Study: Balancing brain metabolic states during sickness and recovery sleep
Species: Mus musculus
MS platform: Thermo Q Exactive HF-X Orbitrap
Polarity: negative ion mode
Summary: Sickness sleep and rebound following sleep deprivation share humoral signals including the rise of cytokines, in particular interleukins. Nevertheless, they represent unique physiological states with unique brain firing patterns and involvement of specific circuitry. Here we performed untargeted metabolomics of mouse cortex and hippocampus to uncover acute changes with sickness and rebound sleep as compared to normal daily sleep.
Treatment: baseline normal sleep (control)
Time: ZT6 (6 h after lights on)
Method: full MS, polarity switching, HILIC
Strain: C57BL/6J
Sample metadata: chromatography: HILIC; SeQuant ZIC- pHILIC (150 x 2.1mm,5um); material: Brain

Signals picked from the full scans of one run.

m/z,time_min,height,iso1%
219.1752,23.55,2.5e6,-
145.0518,23.59,1.4e5,-
85.0294,23.63,7.7e5,-
166.0512,23.63,1.7e5,-
129.0920,23.65,2.5e6,-
114.9361,23.65,2.2e5,-
107.0362,23.67,7.1e5,-
132.0565,23.67,5.3e5,-
121.0518,23.67,3.2e5,-
145.0518,23.67,2.8e5,-
122.0358,23.67,2.1e5,-
131.0361,23.67,1.9e5,-
175.0624,23.67,1.6e5,-
147.0674,23.67,1.5e5,-
152.0351,23.69,5.5e5,-
116.9284,23.69,4.3e5,-
255.2328,23.77,3.0e6,-
96.9695,23.77,1.1e6,-
143.1076,23.78,3.2e6,-
87.0450,23.80,3.5e6,-
138.0195,23.84,3.5e6,-
166.9935,23.84,9.5e5,4
85.0294,23.86,7.9e5,-
107.0362,23.88,7.8e5,-
132.0566,23.88,5.2e5,-
163.0622,23.88,3.3e5,-
136.0514,23.88,2.9e5,-
82.0410,23.88,2.9e5,-
121.0518,23.88,2.9e5,-
145.0518,23.88,2.9e5,-
133.0518,23.88,2.8e5,-
148.0515,23.88,2.6e5,-
134.0358,23.88,2.5e5,-
122.0358,23.88,2.0e5,-
150.0671,23.88,1.8e5,-
110.0358,23.88,1.8e5,-
147.0675,23.88,1.5e5,-
118.0409,23.88,1.5e5,-
138.0671,23.88,1.5e5,-
177.0780,23.88,1.4e5,-
106.0409,23.90,3.4e6,4
91.0300,23.90,3.9e5,-
105.0457,23.90,1.7e5,-
130.0409,23.90,1.7e5,-
93.0345,23.96,3.5e6,-
114.9361,23.98,2.2e5,-
170.9967,23.99,4.3e5,-
123.0215,24.07,4.2e5,-
114.9361,24.07,2.1e5,-
83.0250,24.09,6.6e5,-
133.0518,24.09,1.7e5,-
93.0344,24.19,3.4e6,-
107.0362,24.19,4.2e5,-
163.0618,24.19,1.7e5,-
87.0451,24.22,3.4e6,-
85.0294,24.22,8.1e5,-
93.0345,24.24,3.6e6,-
138.0195,24.24,3.5e6,-
143.1076,24.24,3.1e6,-
255.2328,24.24,3.0e6,-
166.9935,24.26,8.9e5,-
123.0215,24.26,4.4e5,-
89.0243,24.28,1.6e6,-
87.0451,24.32,3.1e6,-
85.0294,24.36,8.2e5,-
107.0362,24.38,7.7e5,-
121.0518,24.38,2.6e5,-
163.0622,24.40,1.5e5,-
174.9565,24.42,1.5e5,-
114.9361,24.47,1.9e5,-
93.0345,24.51,3.5e6,-
121.0294,24.53,3.8e6,-
123.0215,24.55,4.4e5,-
93.0345,24.57,3.5e6,-
121.0294,24.59,3.7e6,-
87.0451,24.59,3.4e6,-
114.9361,24.61,1.8e5,-
143.1076,24.65,3.1e6,-
85.0295,24.65,7.7e5,-
166.9935,24.68,9.2e5,-
87.0451,24.74,3.4e6,-
84.0090,24.74,1.3e6,-
166.9935,24.74,9.3e5,-
138.0671,24.74,1.6e5,-
106.0409,24.76,3.3e6,5
82.0410,24.76,3.5e5,-
120.0565,24.76,2.4e5,-
136.0514,24.76,2.4e5,-
145.0518,24.76,2.1e5,-
148.0515,24.76,2.0e5,-
133.0518,24.76,2.0e5,-
110.0358,24.76,1.8e5,-
81.0457,24.76,1.6e5,-
130.0409,24.76,1.4e5,-
105.0457,24.76,1.4e5,-
93.0345,24.78,3.5e6,-
219.1753,24.80,2.5e6,-
96.9695,24.80,1.1e6,-
85.0294,24.80,7.9e5,-
107.0362,24.80,4.9e5,-
132.0565,24.80,3.0e5,-
163.0624,24.80,2.4e5,-
121.0518,24.80,2.2e5,-
134.0358,24.80,1.8e5,-
138.0195,24.82,3.5e6,-
150.0671,24.82,1.5e5,-
93.0345,24.84,3.5e6,-
114.9361,24.84,1.9e5,-
121.0293,24.91,3.8e6,-
143.1076,24.93,3.2e6,-
85.0294,24.95,7.8e5,-
151.0399,24.95,6.8e5,-
123.0215,24.95,4.7e5,-
93.0345,24.97,3.6e6,-
121.0294,25.01,3.8e6,-
122.0358,25.03,1.6e5,-
93.0345,25.05,3.6e6,-
76.9700,25.07,3.4e5,-
87.0451,25.08,3.4e6,-
106.0409,25.10,3.6e6,5
152.0352,25.10,5.1e5,-
132.0566,25.10,3.9e5,-
120.0566,25.10,2.6e5,-
163.0619,25.10,2.2e5,-
150.0671,25.10,1.9e5,-
130.0409,25.10,1.9e5,-
105.0457,25.10,1.8e5,-
138.0195,25.12,3.6e6,-
237.1243,25.12,2.4e6,-
85.0294,25.12,7.8e5,-
107.0362,25.12,4.4e5,-
136.0514,25.12,2.5e5,-
133.0518,25.12,1.9e5,-
255.2328,25.14,3.0e6,-
166.9935,25.14,9.4e5,-
93.0345,25.16,3.7e6,-
143.1076,25.16,3.5e6,-
174.9565,25.18,2.1e5,-
73.0294,25.24,2.2e6,-
87.0451,25.26,3.5e6,-
255.2328,25.28,3.1e6,-
129.0920,25.28,2.6e6,-
83.0250,25.28,8.7e5,-
95.9801,25.28,4.1e5,-
163.0625,25.28,3.8e5,-
120.0566,25.28,3.2e5,-
148.0515,25.28,3.1e5,-
121.0518,25.28,2.8e5,-
133.0518,25.28,2.7e5,-
134.0358,25.28,2.5e5,-
130.0409,25.28,2.4e5,-
110.0358,25.28,2.4e5,-
122.0358,25.28,2.3e5,-
105.0457,25.28,1.9e5,-
138.0671,25.28,1.8e5,-
159.0676,25.28,1.6e5,-
143.1076,25.31,3.3e6,-
89.0244,25.33,1.6e6,-
107.0362,25.33,7.4e5,-
132.0565,25.33,4.5e5,-
135.9449,25.35,1.2e6,-
166.9935,25.35,8.8e5,-
123.0215,25.35,5.0e5,-
93.0345,25.39,3.7e6,-
143.1076,25.39,3.3e6,-
255.2328,25.39,3.0e6,-
129.0920,25.39,2.6e6,-
87.0450,25.45,3.6e6,-
219.1753,25.45,2.7e6,-
123.0215,25.45,4.6e5,-
138.0194,25.50,3.3e6,-
73.0294,25.58,2.3e6,-
87.0451,25.60,3.7e6,-
143.1076,25.60,3.4e6,-
174.9565,25.60,2.3e5,-
93.0345,25.62,3.7e6,-
106.0409,25.62,3.3e6,5
85.0294,25.62,8.4e5,-
107.0362,25.62,4.5e5,-
132.0565,25.62,3.5e5,-
148.0515,25.62,2.1e5,-
130.0409,25.62,1.8e5,-
147.0675,25.62,1.6e5,-
107.0250,25.62,1.5e5,-
123.0215,25.64,4.4e5,-
85.0294,25.68,8.2e5,-
93.0345,25.70,3.8e6,-
101.0243,25.70,4.7e5,-
114.9361,25.71,2.3e5,-
96.9695,25.73,1.1e6,-
87.0451,25.79,3.6e6,-
87.0451,25.89,3.6e6,-
93.0345,25.94,3.8e6,-
